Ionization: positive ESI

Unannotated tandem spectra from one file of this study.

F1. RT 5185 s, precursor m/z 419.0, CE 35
peak_mz & Abundance \\
291.2 & 0.268 \\
328.8 & 0.312 \\
346.1 & 0.320 \\
358.1 & 0.302 \\
359.4 & 0.367 \\
374.8 & 0.485 \\
376.0 & 0.337 \\
390.9 & 0.327 \\
400.3 & 0.908 \\
401.2 & 1.000 \\
402.4 & 0.279 \\
409.0 & 0.404 \\
409.9 & 0.500 \\
419.2 & 0.389 \\

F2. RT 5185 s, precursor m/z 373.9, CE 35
peak_mz & Abundance \\
302.2 & 0.388 \\
312.3 & 0.330 \\
318.2 & 0.340 \\
329.1 & 0.434 \\
329.9 & 0.792 \\
331.1 & 0.507 \\
347.6 & 0.438 \\
355.3 & 1.000 \\
356.3 & 0.878 \\
360.1 & 0.570 \\
363.9 & 0.403 \\
364.7 & 0.506 \\
371.1 & 0.390 \\
374.0 & 0.994 \\

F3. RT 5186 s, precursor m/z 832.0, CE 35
peak_mz & Abundance \\
605.4 & 0.501 \\
654.6 & 0.477 \\
745.5 & 0.558 \\
749.1 & 0.489 \\
752.3 & 0.413 \\
754.0 & 0.834 \\
755.3 & 0.592 \\
758.2 & 1.000 \\
760.1 & 0.988 \\
765.4 & 0.793 \\
772.0 & 0.504 \\
787.9 & 0.522 \\
811.9 & 0.629 \\
816.8 & 0.530 \\

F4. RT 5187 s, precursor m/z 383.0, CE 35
peak_mz & Abundance \\
119.0 & 1.000 \\
229.1 & 0.294 \\
247.1 & 0.576 \\
326.3 & 0.310 \\
338.1 & 0.194 \\
339.1 & 0.540 \\
341.2 & 0.192 \\
344.8 & 0.193 \\
357.0 & 0.199 \\
364.3 & 0.588 \\
365.2 & 0.503 \\
371.5 & 0.209 \\
373.7 & 0.391 \\
383.0 & 0.464 \\

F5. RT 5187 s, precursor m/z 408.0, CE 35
peak_mz & Abundance \\
280.1 & 0.279 \\
288.1 & 0.331 \\
317.7 & 1.000 \\
318.8 & 0.220 \\
335.0 & 0.202 \\
335.8 & 0.364 \\
347.8 & 0.108 \\
351.8 & 0.111 \\
363.0 & 0.105 \\
363.9 & 0.232 \\
367.2 & 0.126 \\
389.5 & 0.336 \\
398.3 & 0.108 \\
407.8 & 0.223 \\

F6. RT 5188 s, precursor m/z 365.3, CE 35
peak_mz & Abundance \\
277.7 & 0.249 \\
291.0 & 0.329 \\
320.9 & 0.484 \\
321.9 & 0.915 \\
322.8 & 0.264 \\
324.0 & 0.305 \\
337.1 & 0.453 \\
338.2 & 0.364 \\
342.1 & 0.371 \\
347.1 & 1.000 \\
348.1 & 0.345 \\
354.5 & 0.309 \\
356.2 & 0.412 \\
365.7 & 0.645 \\

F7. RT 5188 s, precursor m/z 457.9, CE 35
peak_mz & Abundance \\
253.0 & 0.408 \\
280.0 & 0.353 \\
384.1 & 0.370 \\
393.6 & 0.417 \\
399.7 & 0.344 \\
404.9 & 0.387 \\
413.2 & 0.291 \\
414.1 & 0.427 \\
417.0 & 0.399 \\
439.2 & 0.393 \\
440.3 & 0.920 \\
444.3 & 0.305 \\
448.5 & 0.804 \\
457.9 & 1.000 \\

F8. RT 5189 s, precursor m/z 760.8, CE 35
peak_mz & Abundance \\
682.3 & 0.262 \\
696.9 & 0.439 \\
699.8 & 0.199 \\
716.4 & 1.000 \\
740.3 & 0.958 \\
741.7 & 0.374 \\
742.7 & 0.495 \\
743.7 & 0.277 \\
744.8 & 0.679 \\
745.8 & 0.230 \\
746.9 & 0.390 \\
748.4 & 0.675 \\
749.2 & 0.193 \\
751.0 & 0.399 \\

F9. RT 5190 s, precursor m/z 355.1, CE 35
peak_mz & Abundance \\
264.8 & 0.096 \\
267.0 & 0.264 \\
285.0 & 1.000 \\
310.7 & 0.254 \\
311.8 & 0.100 \\
326.7 & 0.191 \\
328.8 & 0.122 \\
331.8 & 0.341 \\
336.1 & 0.134 \\
337.1 & 0.251 \\
344.8 & 0.256 \\
345.7 & 0.171 \\
349.2 & 0.099 \\
354.8 & 0.446 \\

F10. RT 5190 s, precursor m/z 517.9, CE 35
peak_mz & Abundance \\
389.0 & 0.280 \\
427.3 & 0.303 \\
457.0 & 0.499 \\
461.6 & 0.398 \\
474.0 & 0.372 \\
476.7 & 0.257 \\
499.3 & 0.639 \\
500.4 & 0.735 \\
501.9 & 1.000 \\
503.2 & 0.328 \\
507.1 & 0.353 \\
508.1 & 0.423 \\
509.7 & 0.442 \\
517.8 & 0.590 \\

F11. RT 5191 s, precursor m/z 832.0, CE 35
peak_mz & Abundance \\
463.2 & 0.440 \\
464.3 & 0.396 \\
596.1 & 0.747 \\
611.9 & 0.383 \\
662.0 & 0.488 \\
715.6 & 0.660 \\
721.6 & 0.583 \\
758.6 & 0.613 \\
768.6 & 0.634 \\
770.5 & 0.504 \\
773.3 & 0.405 \\
814.6 & 1.000 \\
817.7 & 0.902 \\
818.7 & 0.890 \\

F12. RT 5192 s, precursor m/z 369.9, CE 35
peak_mz & Abundance \\
251.1 & 0.608 \\
325.0 & 0.427 \\
326.3 & 0.670 \\
327.1 & 0.250 \\
329.0 & 0.345 \\
345.9 & 0.334 \\
350.6 & 0.385 \\
351.3 & 1.000 \\
352.1 & 0.621 \\
355.6 & 0.333 \\
357.5 & 0.353 \\
367.0 & 0.451 \\
368.0 & 0.333 \\
369.9 & 0.496 \\

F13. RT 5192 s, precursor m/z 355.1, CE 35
peak_mz & Abundance \\
266.9 & 0.292 \\
283.0 & 0.136 \\
285.0 & 1.000 \\
292.9 & 0.140 \\
300.9 & 0.185 \\
310.9 & 0.388 \\
327.0 & 0.259 \\
328.4 & 0.186 \\
332.0 & 0.276 \\
336.3 & 0.188 \\
337.2 & 0.238 \\
344.7 & 0.279 \\
345.8 & 0.403 \\
354.9 & 0.743 \\

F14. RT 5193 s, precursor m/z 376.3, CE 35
peak_mz & Abundance \\
304.0 & 0.251 \\
320.0 & 0.212 \\
331.0 & 0.323 \\
332.0 & 1.000 \\
333.1 & 0.328 \\
347.8 & 0.242 \\
349.0 & 0.305 \\
349.9 & 0.302 \\
351.0 & 0.244 \\
358.2 & 0.417 \\
361.5 & 0.334 \\
364.8 & 0.329 \\
366.9 & 0.364 \\
375.9 & 0.608 \\

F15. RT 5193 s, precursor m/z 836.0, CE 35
peak_mz & Abundance \\
601.6 & 0.303 \\
603.5 & 0.258 \\
714.7 & 0.253 \\
726.7 & 0.170 \\
758.6 & 0.457 \\
759.9 & 0.494 \\
765.6 & 0.483 \\
766.3 & 0.333 \\
771.1 & 0.399 \\
791.7 & 0.271 \\
818.0 & 1.000 \\
820.1 & 0.618 \\
822.6 & 0.653 \\
824.5 & 0.358 \\

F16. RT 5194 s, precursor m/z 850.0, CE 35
peak_mz & Abundance \\
589.1 & 0.208 \\
718.0 & 0.424 \\
737.5 & 0.210 \\
757.4 & 0.345 \\
777.0 & 0.259 \\
784.5 & 0.272 \\
785.3 & 0.205 \\
806.6 & 0.199 \\
831.3 & 0.238 \\
832.8 & 0.332 \\
834.0 & 1.000 \\
836.1 & 0.381 \\
837.3 & 0.279 \\
841.5 & 0.263 \\

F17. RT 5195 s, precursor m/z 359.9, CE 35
peak_mz & Abundance \\
315.0 & 0.226 \\
316.1 & 0.404 \\
317.0 & 0.285 \\
317.9 & 0.184 \\
333.7 & 0.171 \\
336.0 & 0.168 \\
337.0 & 0.164 \\
341.3 & 0.292 \\
342.3 & 0.314 \\
349.7 & 0.164 \\
350.8 & 0.230 \\
356.9 & 0.167 \\
357.8 & 0.201 \\
359.7 & 1.000 \\

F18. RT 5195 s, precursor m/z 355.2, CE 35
peak_mz & Abundance \\
267.2 & 0.309 \\
282.9 & 0.210 \\
284.8 & 1.000 \\
311.1 & 0.298 \\
314.1 & 0.107 \\
326.9 & 0.160 \\
329.8 & 0.097 \\
331.9 & 0.312 \\
337.2 & 0.316 \\
343.4 & 0.099 \\
344.7 & 0.242 \\
345.9 & 0.285 \\
347.0 & 0.136 \\
354.9 & 0.478 \\

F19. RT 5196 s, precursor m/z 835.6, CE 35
peak_mz & Abundance \\
599.9 & 0.117 \\
639.5 & 0.109 \\
688.9 & 0.174 \\
695.4 & 0.109 \\
719.5 & 0.098 \\
741.6 & 0.098 \\
758.5 & 0.110 \\
759.7 & 0.299 \\
765.6 & 0.610 \\
817.3 & 0.141 \\
818.2 & 0.154 \\
820.1 & 0.196 \\
822.3 & 1.000 \\
823.3 & 0.181 \\

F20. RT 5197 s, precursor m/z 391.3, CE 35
peak_mz & Abundance \\
318.5 & 0.310 \\
335.2 & 0.405 \\
346.9 & 0.768 \\
347.8 & 0.302 \\
364.8 & 0.275 \\
365.8 & 0.256 \\
366.8 & 0.210 \\
373.1 & 0.453 \\
373.8 & 0.436 \\
380.9 & 0.649 \\
382.0 & 0.556 \\
383.1 & 0.324 \\
385.5 & 0.359 \\
391.0 & 1.000 \\

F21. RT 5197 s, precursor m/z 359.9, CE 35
peak_mz & Abundance \\
303.1 & 0.285 \\
315.0 & 0.307 \\
315.9 & 0.533 \\
317.0 & 0.264 \\
333.0 & 0.299 \\
334.0 & 0.291 \\
341.1 & 0.394 \\
342.2 & 0.938 \\
345.1 & 0.247 \\
348.2 & 0.301 \\
350.1 & 0.871 \\
351.2 & 0.752 \\
357.7 & 0.320 \\
360.0 & 1.000 \\

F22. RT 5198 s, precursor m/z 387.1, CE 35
peak_mz & Abundance \\
262.9 & 0.311 \\
265.1 & 0.261 \\
281.0 & 0.485 \\
345.9 & 0.259 \\
360.8 & 0.334 \\
361.8 & 0.298 \\
362.7 & 0.271 \\
368.2 & 0.513 \\
369.2 & 0.806 \\
372.5 & 0.277 \\
374.8 & 0.299 \\
377.1 & 0.356 \\
378.1 & 0.294 \\
386.8 & 1.000 \\

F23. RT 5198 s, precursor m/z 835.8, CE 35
peak_mz & Abundance \\
499.1 & 0.300 \\
605.7 & 0.464 \\
627.5 & 0.304 \\
658.3 & 0.473 \\
721.6 & 0.315 \\
758.6 & 0.560 \\
765.5 & 0.864 \\
793.0 & 0.294 \\
817.5 & 1.000 \\
818.6 & 0.354 \\
819.9 & 0.774 \\
820.7 & 0.499 \\
822.4 & 0.900 \\
827.3 & 0.348 \\

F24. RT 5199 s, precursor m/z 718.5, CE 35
peak_mz & Abundance \\
460.4 & 0.280 \\
575.4 & 1.000 \\
625.6 & 0.233 \\
654.7 & 0.321 \\
658.3 & 0.345 \\
675.6 & 0.272 \\
700.0 & 0.636 \\
701.0 & 0.286 \\
703.7 & 0.251 \\
704.4 & 0.340 \\
705.7 & 0.352 \\
706.6 & 0.615 \\
708.3 & 0.268 \\
709.2 & 0.235 \\

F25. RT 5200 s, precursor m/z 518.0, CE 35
peak_mz & Abundance \\
425.9 & 0.593 \\
446.0 & 0.489 \\
453.3 & 0.506 \\
457.1 & 0.477 \\
458.2 & 0.471 \\
461.6 & 0.525 \\
476.4 & 0.789 \\
499.1 & 0.992 \\
500.0 & 1.000 \\
500.6 & 0.683 \\
501.5 & 0.670 \\
502.3 & 0.395 \\
508.7 & 0.669 \\
517.9 & 0.389 \\

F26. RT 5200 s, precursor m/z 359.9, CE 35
peak_mz & Abundance \\
286.0 & 0.237 \\
288.1 & 0.186 \\
303.2 & 0.210 \\
315.8 & 0.341 \\
316.8 & 0.269 \\
333.1 & 0.232 \\
336.8 & 0.205 \\
341.2 & 0.439 \\
342.0 & 0.326 \\
348.1 & 0.285 \\
350.1 & 0.347 \\
350.9 & 0.188 \\
357.5 & 0.326 \\
359.9 & 1.000 \\

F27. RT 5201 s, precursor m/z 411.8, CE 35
peak_mz & Abundance \\
275.0 & 0.138 \\
293.1 & 0.136 \\
320.6 & 0.150 \\
337.3 & 0.118 \\
367.8 & 1.000 \\
368.8 & 0.204 \\
384.2 & 0.138 \\
385.7 & 0.789 \\
386.6 & 0.112 \\
393.4 & 0.348 \\
394.3 & 0.363 \\
401.4 & 0.180 \\
403.3 & 0.217 \\
411.8 & 0.274 \\

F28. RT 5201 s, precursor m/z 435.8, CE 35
peak_mz & Abundance \\
345.9 & 0.499 \\
362.1 & 0.247 \\
372.2 & 0.217 \\
377.2 & 0.214 \\
378.3 & 0.279 \\
379.4 & 0.274 \\
392.3 & 0.250 \\
394.0 & 0.260 \\
417.3 & 0.882 \\
418.2 & 1.000 \\
423.7 & 0.287 \\
426.6 & 0.389 \\
427.4 & 0.400 \\
435.8 & 0.323 \\

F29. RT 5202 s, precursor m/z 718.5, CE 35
peak_mz & Abundance \\
460.4 & 0.459 \\
467.4 & 0.298 \\
575.5 & 1.000 \\
576.4 & 0.426 \\
587.1 & 0.534 \\
625.5 & 0.442 \\
652.7 & 0.484 \\
675.2 & 0.529 \\
699.7 & 0.274 \\
700.5 & 0.845 \\
703.6 & 0.558 \\
706.0 & 0.572 \\
707.0 & 0.329 \\
709.3 & 0.322 \\

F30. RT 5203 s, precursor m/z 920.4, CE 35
peak_mz & Abundance \\
345.2 & 0.349 \\
460.5 & 0.602 \\
575.4 & 0.488 \\
688.4 & 1.000 \\
689.6 & 0.460 \\
695.2 & 0.877 \\
758.9 & 0.623 \\
796.8 & 0.603 \\
803.7 & 0.325 \\
834.7 & 0.450 \\
850.2 & 0.372 \\
857.6 & 0.627 \\
859.7 & 0.541 \\
908.0 & 0.344 \\
